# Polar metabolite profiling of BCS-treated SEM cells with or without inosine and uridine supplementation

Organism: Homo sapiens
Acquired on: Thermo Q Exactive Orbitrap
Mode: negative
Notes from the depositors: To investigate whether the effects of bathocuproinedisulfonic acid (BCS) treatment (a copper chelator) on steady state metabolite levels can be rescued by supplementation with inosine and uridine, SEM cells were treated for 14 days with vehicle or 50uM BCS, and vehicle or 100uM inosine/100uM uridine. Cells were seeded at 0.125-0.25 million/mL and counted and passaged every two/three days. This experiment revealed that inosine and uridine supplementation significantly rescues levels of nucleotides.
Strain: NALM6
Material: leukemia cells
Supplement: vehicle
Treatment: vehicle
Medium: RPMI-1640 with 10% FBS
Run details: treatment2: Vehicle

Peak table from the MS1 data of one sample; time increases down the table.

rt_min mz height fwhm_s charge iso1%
2.95 139.965 6.2e5 9 - -
2.95 166.055 3.5e5 38 - -
2.97 153.989 7.8e5 8 - -
2.97 383.950 6.1e5 9 - -
2.97 426.702 5.2e5 12 - -
2.98 80.965 1.6e6 20 - -
2.98 114.970 1.5e6 25 - -
2.98 113.962 7.0e5 11 - -
2.98 394.914 5.9e5 6 - -
2.98 126.987 4.7e5 5 - -
2.98 257.955 4.5e5 6 - -
2.98 293.952 4.0e5 8 - -
2.98 844.897 4.0e5 9 - -
3.00 293.968 1.5e6 29 - -
3.00 151.965 5.7e5 24 - -
3.02 721.159 1.2e6 14 - -
3.02 231.955 4.5e5 9 - -
3.02 141.956 4.4e5 13 - -
3.04 394.760 1.5e6 8 - -
3.04 277.944 1.1e6 8 - -
3.04 735.173 5.6e5 9 - -
3.06 150.987 9.7e5 9 - -
3.06 111.988 8.3e5 5 - -
3.06 302.967 7.9e5 15 - -
3.06 200.957 7.6e5 17 - -
3.08 492.931 1.7e6 22 - -
3.08 230.947 1.4e6 31 - -
3.08 156.967 9.0e5 20 - -
3.10 135.031 1.2e6 14 - -
3.10 229.954 1.1e6 14 - -
3.10 153.008 1.1e6 22 - -
3.10 261.958 9.7e5 23 - -
3.10 109.984 9.5e5 8 - -
3.10 707.144 8.3e5 13 - -
3.10 202.014 6.8e5 9 - -
3.14 153.990 1.5e6 10 - -
3.14 151.995 8.6e5 7 - -
3.16 128.965 1.5e6 25 - -
3.18 185.961 1.4e6 25 - -
3.20 305.978 8.7e5 7 - -
3.23 319.970 1.4e6 17 - -
3.23 201.997 7.5e5 13 - -
3.29 218.104 1.6e6 29 - -
3.29 259.963 1.5e6 20 - -
3.29 109.984 1.2e6 21 - -
3.29 135.031 1.2e6 18 - -
3.33 217.983 1.1e6 14 - -
3.33 198.015 1.1e6 16 - -
3.35 241.974 1.4e6 16 - -
3.37 155.990 8.2e5 23 - -
3.39 305.978 1.3e6 26 - -
3.39 200.984 1.3e6 10 - -
3.44 416.947 1.6e6 31 - -
3.44 395.022 1.6e6 13 - -
3.48 246.985 1.6e6 24 - -
3.48 154.995 1.5e6 28 - -
3.52 202.014 1.6e6 7 - -
3.56 84.975 1.6e6 10 - -
3.58 156.003 1.1e6 14 - -
3.60 201.997 1.6e6 17 - -
3.64 197.007 1.2e6 7 - -
3.69 177.003 1.3e6 14 - -
3.75 200.984 1.6e6 9 - -
3.75 138.943 1.4e6 21 - -
3.81 395.022 1.7e6 10 - -
3.85 139.031 1.6e6 52 - -
3.87 197.007 1.4e6 10 - -
3.89 151.995 1.5e6 20 - -
3.90 226.018 1.3e6 6 - -
3.92 109.985 1.5e6 12 - -
4.00 241.975 1.5e6 16 - -
4.04 201.997 1.7e6 7 - -
4.06 175.976 1.6e6 20 - -
4.08 305.978 1.5e6 7 - -
4.13 126.987 1.5e6 5 - -
4.19 138.944 1.5e6 14 - -
4.23 157.012 1.1e6 8 - -
4.27 76.748 1.2e6 9 - -
4.29 88.218 1.4e6 25 - -
4.35 247.977 1.7e6 10 - -
4.38 155.977 1.7e6 18 - -
4.38 200.984 1.3e6 23 - -
4.40 108.004 1.7e6 24 - -
4.42 88.218 1.5e6 10 - -
4.46 176.018 1.5e6 9 - -
4.58 178.988 1.6e6 13 - -
4.59 76.748 1.3e6 23 - -
4.63 201.997 1.7e6 10 - -
4.65 258.024 1.7e6 9 - -
4.67 126.987 1.7e6 13 - -
4.67 139.031 1.4e6 20 - -
4.67 148.995 1.0e6 16 - -
4.69 200.984 1.4e6 10 - -
4.69 260.969 1.3e6 15 - -
4.75 126.969 1.7e6 16 - -
4.77 151.995 8.8e5 6 - -
4.81 152.986 1.7e6 25 - -
4.81 228.951 1.3e6 10 - -
4.81 194.012 7.1e5 9 - -
4.82 152.985 1.5e6 6 - -
4.82 272.002 1.1e6 22 - -
4.88 311.168 8.3e5 67 - -
4.90 205.983 8.1e5 9 - -
4.90 139.031 5.5e5 12 - -
4.92 138.993 1.6e6 9 - -
4.92 153.990 1.1e6 15 - -
4.92 229.999 6.3e5 10 - -
4.94 262.983 9.5e5 14 - -
4.94 339.201 6.5e5 7 - -
4.96 138.943 5.7e5 10 - -
4.96 154.059 5.0e5 14 - -
4.98 595.981 1.4e6 50 - -
4.98 258.008 1.4e6 12 - -
4.98 111.996 1.2e6 18 - -
4.98 200.984 4.1e5 8 - -
5.02 492.931 1.3e6 18 - -
5.02 410.960 1.0e6 59 - -
5.04 106.997 1.7e6 6 - -
5.04 813.925 1.6e6 36 - -
5.04 76.748 5.2e5 31 - -
5.06 286.971 6.8e5 10 - -
5.07 593.982 1.4e6 38 - -
5.07 235.978 9.0e5 15 - -
5.09 366.971 1.2e6 58 - -
5.09 721.160 9.5e5 36 - -
5.09 378.970 6.1e5 12 - -
5.11 152.986 1.5e6 23 - -
5.11 395.052 9.4e5 15 - -
5.11 273.969 6.4e5 10 - -
5.13 294.993 7.1e5 13 - -
5.15 178.993 8.6e5 32 - -
5.15 214.996 6.3e5 23 - -
5.17 258.095 1.4e6 6 - -
5.17 245.972 9.1e5 52 - -
5.17 283.264 7.4e5 14 - -
5.17 88.108 6.5e5 34 - -
5.19 154.997 1.2e6 39 - -
5.19 153.990 9.5e5 5 - -
5.19 164.019 6.3e5 15 - -
5.21 154.982 7.1e5 20 - -
5.21 339.201 6.4e5 34 - -
5.23 625.951 1.4e6 29 - -
5.23 187.043 1.1e6 8 - -
5.23 641.945 1.0e6 21 - -
5.23 257.939 8.1e5 14 - -
5.23 258.027 7.0e5 15 - -
5.23 98.993 4.8e5 23 - -
5.25 796.938 6.3e5 14 - -
5.25 141.986 5.5e5 15 - -
5.27 94.996 1.0e6 7 - -
5.27 176.985 5.5e5 9 - -
5.27 399.960 5.3e5 12 - -
5.29 153.990 1.2e6 10 - -
5.31 277.990 1.0e6 21 - -
5.31 258.003 8.9e5 23 - -
5.31 294.993 6.0e5 17 - -
5.31 151.995 4.4e5 7 - -
5.32 257.874 1.4e6 9 - -
5.32 159.031 8.5e5 20 - -
5.32 200.998 5.6e5 60 - -
5.32 88.218 4.7e5 22 - -
5.34 277.996 1.1e6 10 - -
5.34 139.024 5.8e5 13 - -
5.34 189.980 5.2e5 7 - -
5.36 90.028 1.2e6 39 - -
5.36 395.022 1.2e6 31 - -
5.36 94.996 8.9e5 10 - -
5.36 126.987 3.4e5 7 - -
5.38 262.983 8.0e5 14 - -
5.40 106.997 1.4e6 10 - -
5.40 395.941 1.2e6 39 - -
5.40 153.990 9.1e5 15 - -
5.40 395.046 8.3e5 17 - -
5.40 394.877 6.0e5 8 - -
5.40 379.978 5.4e5 14 - -
5.40 98.993 4.7e5 7 - -
5.40 396.175 3.7e5 13 - -
5.40 472.942 3.6e5 12 - -
5.42 141.021 1.7e6 9 - -
5.42 394.749 1.5e6 22 - -
5.42 372.958 4.7e5 50 - -
5.42 137.106 4.1e5 15 - -
5.44 377.053 1.7e6 16 - -
5.44 152.986 1.3e6 36 - -
5.44 395.989 1.0e6 64 - -
5.46 707.144 7.6e5 27 1 47
5.46 735.175 7.2e5 21 - -
5.46 292.965 4.5e5 10 - -
5.46 122.989 3.4e5 8 - -
5.48 178.993 4.3e5 31 - -
5.50 263.041 7.2e5 27 - -
5.50 258.008 3.8e5 12 - -
5.54 115.005 5.4e5 22 - -
5.54 166.016 3.6e5 10 - -
5.56 288.041 1.4e6 31 - -
5.56 191.040 5.1e5 14 - -
5.58 373.022 9.1e5 30 - -
5.61 758.969 1.6e6 49 - -
5.61 87.009 1.2e6 51 - -
5.61 201.022 4.7e5 14 - -
5.61 399.960 3.3e5 9 - -
5.63 83.014 1.3e6 24 - -
5.63 226.997 9.1e5 25 - -
5.63 410.046 6.8e5 24 - -
5.65 87.884 1.7e6 20 - -
5.65 347.026 1.5e6 21 1 20
5.65 124.989 6.3e5 12 - -
5.65 94.996 5.1e5 12 - -
5.65 281.051 4.9e5 24 - -
5.65 229.978 4.4e5 20 - -
5.65 612.991 3.9e5 17 - -
5.65 243.990 3.7e5 16 - -
5.65 126.021 2.9e5 15 - -
5.65 88.218 2.7e5 25 - -
5.65 197.738 2.3e5 21 - -
5.67 392.036 1.7e6 24 1 30
5.67 172.027 7.5e5 20 - -
5.67 208.987 7.3e5 22 - -
5.67 219.015 4.1e5 9 - -
5.67 212.076 2.8e5 12 - -
5.69 408.047 1.1e6 21 - -
5.69 261.974 4.7e5 9 - -
5.69 828.896 4.4e5 40 - -
5.71 71.014 1.2e6 22 - -
5.71 106.997 7.4e5 10 - -
5.71 127.005 6.5e5 14 - -
5.71 258.094 4.2e5 7 - -
5.71 395.045 3.6e5 10 - -
5.71 151.995 2.2e5 8 - -
5.73 390.049 3.7e5 14 - -
5.75 154.016 1.5e6 42 - -
5.75 207.052 3.4e5 12 - -
5.77 197.979 4.5e5 9 - -
5.77 100.012 3.4e5 22 - -
5.77 338.958 3.1e5 20 - -
5.79 307.048 8.2e5 28 - -
5.79 759.973 5.7e5 27 - -
5.79 834.904 5.5e5 47 - -
5.79 363.997 5.4e5 23 - -
5.79 365.036 3.7e5 12 - -
5.79 154.997 3.0e5 6 - -
5.81 277.944 1.2e6 8 - -
5.81 427.055 5.3e5 21 - -
5.81 121.031 3.0e5 9 - -
5.81 156.002 2.4e5 23 - -
5.83 142.016 5.1e5 27 - -
5.83 219.015 2.9e5 6 - -
5.83 289.045 2.7e5 13 - -
5.85 122.087 8.6e5 21 - -
5.87 116.073 7.7e5 18 - -
5.87 88.004 2.6e5 7 - -
5.87 141.021 1.8e5 7 - -
5.87 198.015 1.8e5 8 - -
5.88 272.002 3.0e5 23 - -
5.88 90.327 1.9e5 21 - -
5.90 395.173 1.1e6 12 - -
5.90 212.984 2.8e5 9 - -
5.90 760.968 2.8e5 20 - -
5.90 425.003 2.5e5 6 - -
5.90 112.005 2.1e5 10 - -
5.92 306.971 7.4e5 8 - -
5.92 306.843 1.7e5 25 - -
5.94 814.921 9.7e5 44 1 39
5.94 110.026 3.6e5 111 - -
5.94 394.885 3.2e5 12 - -
5.94 94.995 2.5e5 15 - -
5.94 306.957 2.0e5 8 - -
5.96 394.764 9.9e5 10 - -
5.96 120.071 4.9e5 20 - -
5.96 106.996 3.1e5 10 - -
5.96 183.013 2.0e5 12 - -
5.98 276.016 4.3e5 29 - -
5.98 228.979 1.8e5 9 - -
6.00 122.026 4.6e5 15 - -
6.00 305.970 2.2e5 14 - -
6.00 151.995 1.9e5 28 - -
6.02 121.031 3.7e5 45 - -
6.02 399.959 3.6e5 12 - -
6.02 76.748 1.5e5 16 - -
6.04 87.997 1.2e6 14 - -
6.04 395.059 2.7e5 6 - -
6.04 472.942 2.6e5 12 - -
6.04 98.868 1.3e5 12 - -
6.06 417.951 2.3e5 14 - -
6.06 88.218 1.9e5 7 - -
6.06 169.997 1.9e5 18 - -
6.08 394.915 6.9e5 10 - -
6.08 201.026 4.6e5 21 - -
6.08 394.878 3.7e5 7 - -
6.08 136.042 2.8e5 87 - -
6.08 174.003 2.0e5 14 - -
6.08 226.008 1.9e5 7 - -
6.08 121.001 1.5e5 44 - -
6.10 106.997 3.7e5 13 - -
6.10 243.990 2.0e5 8 - -
6.11 394.758 1.4e6 8 - -
6.11 395.179 9.9e5 8 - -
6.11 247.027 7.0e5 9 - -
6.11 293.032 3.8e5 5 - -
6.11 261.042 2.9e5 23 - -
6.11 124.989 2.3e5 17 - -
6.11 201.983 2.3e5 20 - -
6.13 159.012 1.2e6 9 - -
6.13 129.040 8.0e5 16 - -
6.13 395.022 5.9e5 10 - -
6.13 520.963 5.9e5 9 - -
6.13 836.906 2.8e5 8 - -
6.13 596.978 2.2e5 9 - -
6.13 275.029 2.1e5 14 - -
6.13 277.996 2.1e5 17 - -
6.13 147.051 1.8e5 14 - -
6.13 156.997 1.8e5 18 - -
6.13 258.093 1.8e5 8 - -
6.13 122.987 9.8e4 8 - -
6.15 173.027 7.8e5 13 - -
6.15 291.035 6.2e5 17 - -
6.15 294.993 5.0e5 17 - -
6.15 158.015 3.1e5 7 - -
6.15 185.010 1.7e5 12 - -
6.17 276.044 4.2e5 14 - -
6.17 372.026 2.1e5 20 - -
6.17 290.033 1.8e5 12 - -
6.17 229.016 1.8e5 12 - -
6.17 835.909 1.6e5 7 - -
6.19 124.995 4.2e5 13 - -
6.19 699.011 3.6e5 14 - -
6.19 315.036 3.1e5 13 - -
6.19 475.054 1.9e5 16 - -
6.19 151.027 1.8e5 15 - -
6.21 274.025 9.3e5 13 - -
6.21 119.036 8.9e5 16 - -
6.21 187.099 7.7e5 16 - -
6.21 174.013 7.4e5 17 - -
6.21 503.048 5.8e5 17 - -
6.21 407.064 4.0e5 14 - -
6.21 389.053 3.4e5 12 - -
6.21 322.980 2.4e5 18 - -
6.21 202.041 2.3e5 7 - -
6.21 74.025 2.2e5 17 - -
6.21 87.045 2.2e5 14 - -
6.21 108.004 2.1e5 6 - -
6.21 320.063 2.0e5 16 - -
6.21 245.015 1.9e5 7 - -
6.21 258.977 1.9e5 10 - -
6.23 406.992 7.5e5 14 - -
6.23 394.752 7.4e5 9 - -
6.23 425.003 3.4e5 16 - -
6.23 302.052 3.1e5 6 - -
6.23 152.997 3.0e5 15 - -
6.23 347.043 2.2e5 16 - -
6.23 173.006 2.0e5 7 - -
6.23 137.026 1.8e5 21 - -
6.23 94.996 1.7e5 9 - -
6.25 231.051 1.0e6 17 - -
6.25 203.038 9.2e5 10 - -
6.25 207.052 5.4e5 17 - -
6.25 447.059 4.5e5 16 - -
6.25 203.020 3.4e5 12 - -
6.25 395.182 3.3e5 8 - -
6.25 377.053 3.2e5 17 - -
6.25 191.011 2.7e5 10 - -
6.25 345.064 2.4e5 13 - -
6.25 608.976 2.2e5 31 - -
6.25 417.048 2.2e5 14 - -
6.25 273.025 2.1e5 13 - -
6.25 219.015 1.6e5 15 - -
6.25 493.064 1.5e5 25 - -
6.25 289.029 1.3e5 10 - -
6.27 306.035 1.1e6 16 - -
6.27 382.966 6.8e5 12 - -
6.27 319.048 6.2e5 39 - -
6.27 287.041 5.7e5 17 - -
6.27 189.041 5.7e5 8 - -
6.27 293.051 5.7e5 18 - -
6.27 188.026 5.3e5 9 - -
6.27 422.062 4.2e5 22 - -
6.27 203.057 3.2e5 15 - -
6.27 133.016 3.2e5 22 - -
6.27 236.005 3.1e5 15 - -
6.27 321.001 2.4e5 13 - -
6.27 116.037 2.3e5 16 - -
6.27 165.998 1.7e5 9 - -
6.27 127.042 1.7e5 7 - -
6.27 205.036 1.3e5 12 - -
6.29 265.056 1.0e6 16 1 13
6.29 218.036 9.3e5 12 - -
6.29 254.016 9.3e5 15 - -
6.29 333.047 7.8e5 17 - -
6.29 518.963 4.4e5 10 - -
6.29 288.975 4.0e5 16 - -
6.29 187.026 3.7e5 13 - -
6.29 275.997 3.4e5 16 - -
6.29 465.069 3.4e5 17 - -
6.29 247.046 3.2e5 24 - -
6.29 335.062 2.8e5 17 - -
6.29 431.063 2.7e5 15 - -
6.29 170.011 2.5e5 18 - -
6.29 333.019 2.5e5 10 - -
6.29 125.026 2.4e5 14 - -
6.29 73.029 2.4e5 24 - -
